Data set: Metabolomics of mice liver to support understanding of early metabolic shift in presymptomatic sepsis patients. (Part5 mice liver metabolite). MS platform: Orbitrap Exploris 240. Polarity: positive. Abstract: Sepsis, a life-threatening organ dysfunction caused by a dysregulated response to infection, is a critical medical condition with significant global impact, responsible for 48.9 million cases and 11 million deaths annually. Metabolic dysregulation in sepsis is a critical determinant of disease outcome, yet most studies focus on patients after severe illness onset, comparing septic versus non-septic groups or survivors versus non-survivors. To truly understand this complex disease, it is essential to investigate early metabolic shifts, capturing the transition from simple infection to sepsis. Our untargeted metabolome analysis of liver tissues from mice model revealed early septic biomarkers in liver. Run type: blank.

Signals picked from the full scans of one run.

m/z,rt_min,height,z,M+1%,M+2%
229.143,10.07,6.7e4,-,-,-
72.044,10.07,6.1e4,-,-,-
244.227,10.08,7.4e4,-,-,-
479.371,10.08,7.0e4,-,-,-
587.868,10.09,8.0e4,-,-,-
253.142,10.09,7.2e4,-,-,-
301.237,10.09,6.8e4,-,-,-
237.221,10.09,6.6e4,-,-,-
284.267,10.09,6.6e4,-,-,-
114.055,10.09,5.9e4,-,-,-
221.117,10.10,9.3e4,-,-,-
380.337,10.10,8.2e4,-,-,-
193.122,10.10,8.1e4,-,-,-
267.231,10.10,7.6e4,-,-,-
119.086,10.10,7.1e4,-,-,-
472.781,10.10,6.2e4,-,-,-
549.416,10.11,2.1e5,-,-,-
309.241,10.11,1.3e5,-,-,-
97.101,10.11,8.7e4,-,-,-
759.224,10.11,7.0e4,-,-,-
184.133,10.11,6.6e4,-,-,-
225.185,10.11,6.1e4,-,-,-
193.970,10.11,5.6e4,-,-,-
360.363,10.12,1.8e5,-,-,-
469.361,10.12,7.3e4,-,-,-
446.801,10.12,7.0e4,-,-,-
469.296,10.12,6.7e4,-,-,-
300.290,10.13,7.4e4,-,-,-
207.174,10.13,7.3e4,-,-,-
268.227,10.13,6.7e4,-,-,-
215.126,10.13,6.5e4,-,-,-
153.127,10.13,6.3e4,-,-,-
237.148,10.13,5.3e4,-,-,-
67.054,10.13,5.2e4,-,-,-
250.214,10.14,2.0e5,-,-,-
793.592,10.14,8.4e4,-,-,-
632.278,10.14,5.8e4,-,-,-
528.768,10.14,5.5e4,-,-,-
347.125,10.16,7.3e4,-,-,-
319.284,10.16,6.3e4,-,-,-
73.969,10.16,4.9e4,-,-,-
185.154,10.17,6.9e4,-,-,-
246.863,10.17,6.9e4,-,-,-
615.455,10.17,6.6e4,-,-,-
619.528,10.17,6.5e4,-,-,-
415.211,10.17,6.4e4,-,-,-
521.773,10.18,7.6e4,-,-,-
131.070,10.18,7.3e4,-,-,-
291.195,10.18,7.0e4,-,-,-
431.778,10.18,5.7e4,-,-,-
313.274,10.19,4.5e5,1,20,-
321.240,10.19,1.4e5,-,-,-
387.215,10.19,1.2e5,-,-,-
89.964,10.19,6.2e4,-,-,-
220.935,10.19,6.0e4,-,-,-
88.022,10.19,5.9e4,-,-,-
142.086,10.19,5.7e4,-,-,-
587.868,10.20,7.5e4,-,-,-
326.147,10.20,7.4e4,-,-,-
315.134,10.20,6.7e4,-,-,-
103.050,10.20,6.2e4,-,-,-
387.322,10.21,8.8e4,-,-,-
586.453,10.21,7.5e4,-,-,-
285.298,10.22,9.4e4,-,-,-
564.359,10.22,7.1e4,-,-,-
144.102,10.22,6.9e4,-,-,-
320.316,10.23,1.8e5,-,-,-
518.813,10.23,8.4e4,-,-,-
358.241,10.23,7.0e4,-,-,-
282.204,10.23,7.0e4,-,-,-
289.274,10.23,6.8e4,-,-,-
135.102,10.23,6.4e4,-,-,-
303.289,10.24,1.4e5,-,-,-
600.698,10.24,7.5e4,-,-,-
157.085,10.24,5.7e4,-,-,-
70.073,10.25,7.0e4,-,-,-
168.102,10.25,6.5e4,-,-,-
526.432,10.25,6.3e4,-,-,-
670.233,10.25,5.9e4,-,-,-
283.226,10.25,5.6e4,-,-,-
401.128,10.27,1.0e5,-,-,-
295.226,10.27,6.3e4,-,-,-
225.185,10.27,6.1e4,-,-,-
152.969,10.27,4.8e4,-,-,-
385.154,10.28,4.1e5,-,-,-
394.214,10.28,1.4e5,-,-,-
410.348,10.28,1.1e5,-,-,-
804.489,10.28,9.8e4,-,-,-
183.174,10.28,7.2e4,-,-,-
190.988,10.28,6.5e4,-,-,-
556.442,10.28,5.6e4,-,-,-
245.051,10.28,5.5e4,-,-,-
194.115,10.29,4.5e5,-,-,-
283.263,10.29,4.1e5,-,-,-
311.295,10.29,1.4e5,-,-,-
281.209,10.29,9.3e4,-,-,-
189.112,10.29,8.5e4,-,-,-
481.817,10.29,7.9e4,-,-,-
322.295,10.29,7.7e4,-,-,-
207.159,10.29,7.1e4,-,-,-
511.328,10.29,6.7e4,-,-,-
291.195,10.29,6.2e4,-,-,-
305.269,10.30,1.6e5,-,-,-
325.235,10.30,9.6e4,-,-,-
521.829,10.30,8.7e4,-,-,-
135.080,10.30,8.5e4,-,-,-
365.303,10.30,7.6e4,-,-,-
187.133,10.30,7.1e4,-,-,-
193.122,10.30,7.0e4,-,-,-
672.412,10.30,6.3e4,-,-,-
218.211,10.30,6.1e4,-,-,-
345.257,10.31,8.4e4,-,-,-
278.247,10.31,8.1e4,-,-,-
163.075,10.31,7.2e4,-,-,-
590.426,10.31,6.1e4,-,-,-
127.075,10.32,7.1e4,-,-,-
153.127,10.32,6.9e4,-,-,-
93.070,10.32,6.3e4,-,-,-
369.384,10.32,5.8e4,-,-,-
144.983,10.32,5.7e4,-,-,-
422.311,10.33,7.4e4,-,-,-
172.170,10.33,6.7e4,-,-,-
229.143,10.33,6.5e4,-,-,-
593.443,10.33,6.1e4,-,-,-
759.223,10.34,1.0e5,-,-,-
399.272,10.34,8.9e4,-,-,-
543.842,10.34,8.5e4,-,-,-
491.309,10.34,8.3e4,-,-,-
230.890,10.34,7.6e4,-,-,-
624.236,10.34,6.8e4,-,-,-
402.358,10.34,6.8e4,-,-,-
287.149,10.34,6.4e4,-,-,-
67.054,10.34,5.9e4,-,-,-
527.403,10.35,2.0e5,2,61,-
434.852,10.35,9.0e4,-,-,-
591.496,10.35,6.5e4,-,-,-
631.894,10.35,6.5e4,-,-,-
157.084,10.35,6.1e4,-,-,-
502.840,10.35,6.0e4,-,-,-
427.378,10.37,8.2e4,-,-,-
397.272,10.37,8.1e4,-,-,-
313.177,10.37,7.8e4,-,-,-
469.296,10.37,7.0e4,-,-,-
760.463,10.37,6.5e4,-,-,-
528.768,10.37,6.5e4,-,-,-
144.102,10.37,6.4e4,-,-,-
193.970,10.37,6.2e4,-,-,-
513.322,10.38,9.3e4,-,-,-
565.855,10.38,8.4e4,-,-,-
469.329,10.38,7.5e4,-,-,-
557.348,10.38,7.2e4,-,-,-
154.123,10.38,7.1e4,-,-,-
127.112,10.39,1.1e5,-,-,-
139.075,10.39,8.4e4,-,-,-
479.371,10.39,7.5e4,-,-,-
318.264,10.39,7.1e4,-,-,-
485.356,10.39,6.7e4,-,-,-
319.284,10.39,6.4e4,-,-,-
321.241,10.40,7.8e4,-,-,-
85.101,10.40,6.8e4,-,-,-
481.818,10.40,5.9e4,-,-,-
609.881,10.41,7.1e4,-,-,-
143.070,10.41,6.9e4,-,-,-
103.075,10.41,6.8e4,-,-,-
213.160,10.41,6.2e4,-,-,-
463.342,10.42,1.4e5,-,-,-
487.211,10.43,1.9e5,-,-,-
441.330,10.43,1.2e5,-,-,-
125.032,10.43,7.8e4,-,-,-
440.268,10.43,6.4e4,-,-,-
123.055,10.43,6.0e4,-,-,-
614.484,10.43,5.3e4,-,-,-
364.342,10.44,3.9e5,1,25,-
471.236,10.44,3.8e5,1,26,-
444.299,10.44,2.9e5,-,-,-
449.254,10.44,2.5e5,-,-,-
347.316,10.44,1.3e5,-,-,-
284.267,10.44,1.0e5,-,-,-
587.868,10.44,8.1e4,-,-,-
265.253,10.44,8.1e4,-,-,-
193.159,10.44,6.3e4,-,-,-
653.407,10.44,6.1e4,-,-,-
403.128,10.45,1.2e5,-,-,-
244.227,10.45,8.3e4,-,-,-
571.429,10.46,7.1e4,-,-,-
168.102,10.46,6.5e4,-,-,-
776.573,10.48,2.0e5,-,-,-
230.183,10.48,6.1e4,-,-,-
258.214,10.49,9.2e4,-,-,-
200.164,10.49,7.1e4,-,-,-
315.134,10.49,7.0e4,-,-,-
207.159,10.49,6.6e4,-,-,-
228.232,10.50,4.1e5,1,15,-
471.796,10.50,1.3e5,-,-,-
733.551,10.50,8.5e4,-,-,-
152.969,10.50,6.7e4,-,-,-
308.280,10.50,6.0e4,-,-,-
394.352,10.50,6.0e4,-,-,-
243.195,10.51,8.0e4,-,-,-
135.102,10.51,7.7e4,-,-,-
